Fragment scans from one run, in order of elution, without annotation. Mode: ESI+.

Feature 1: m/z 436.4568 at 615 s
strong (>30%): 354.3663
medium (5-30%): 95.0816 141.1049 215.0049 225.0593 241.0263 252.2693 273.9927 293.0900 298.3022 321.0670 355.3699 356.3781 434.4102

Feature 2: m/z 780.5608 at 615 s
strong (>30%): 184.0697
medium (5-30%): 184.0390 185.0792 190.1091 304.1365 357.2219 391.2535 434.3471 461.0853 480.3441 597.4681 610.4760 715.4929 777.6612

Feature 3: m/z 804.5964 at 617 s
strong (>30%): 804.6066
medium (5-30%): 146.9765 282.2104 478.3686 541.4457 598.4803 619.4818 669.4900 679.4363 745.5861 780.5095 802.5468 802.6252 802.9167

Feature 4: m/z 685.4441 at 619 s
strong (>30%): 685.4422
weak (<5%): 148.0909 162.9981 173.0789 210.1928 227.1846 327.9053 411.0352 440.2141 460.3031 481.0064 617.4698 642.4103 683.5596

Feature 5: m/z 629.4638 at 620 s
strong (>30%): 127.0733 319.2420 351.0628 355.0636 369.3052 440.3425 450.2990 463.1489 521.4095 542.9313 563.2220 590.4272 597.4124 627.4804

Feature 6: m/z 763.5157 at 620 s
strong (>30%): 101.0756 164.0101
medium (5-30%): 102.0781 120.9814 348.9929 359.2995 361.2567 362.3583 369.1107 440.2475 551.3310 608.2968 621.4926 720.4999

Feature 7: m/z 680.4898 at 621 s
strong (>30%): 495.2739 496.2791 551.3350 607.4105
medium (5-30%): 439.2113 495.1630 552.3284 553.3452 608.3734 608.4213 609.3954 609.4330 663.4700 664.4407

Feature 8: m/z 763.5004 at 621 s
strong (>30%): 101.0667 664.3192
medium (5-30%): 98.0726 101.0887 102.1242 120.9788 164.0073 184.0677 497.2608 551.3322 599.5272 600.5120 621.4653 621.5129

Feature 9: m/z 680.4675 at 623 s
strong (>30%): 495.2542 496.2606 551.3150 552.3192 607.3827
medium (5-30%): 383.1209 439.1875 440.1869 497.2457 608.3795 609.3773 663.4468 664.4510 665.4612

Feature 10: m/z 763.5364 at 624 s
strong (>30%): 101.0670 164.0023 621.5422
medium (5-30%): 102.0708 102.0826 104.0937 120.9692 121.0232 382.2332 390.0673 440.3025 621.3783 621.4801 622.4944

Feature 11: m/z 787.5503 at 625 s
strong (>30%): 124.0818 575.4808 575.5300
medium (5-30%): 125.0800 495.2393 552.3135 576.4759 576.5120 576.5549 609.4436 663.4457 784.4431 785.4984 785.5968

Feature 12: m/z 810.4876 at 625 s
strong (>30%): 236.0136
medium (5-30%): 117.9616 138.0470 138.0593 139.0973 151.0869 184.0652 218.0060 263.2260 575.4868 597.4481 597.5015 695.4628 731.1767

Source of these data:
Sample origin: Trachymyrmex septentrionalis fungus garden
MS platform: maXis
Extract: dichloromethane-methanol 2:1
Latitude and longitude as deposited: 33.08 N, 81.77 W
Method: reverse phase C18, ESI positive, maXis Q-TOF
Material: fungus garden
Data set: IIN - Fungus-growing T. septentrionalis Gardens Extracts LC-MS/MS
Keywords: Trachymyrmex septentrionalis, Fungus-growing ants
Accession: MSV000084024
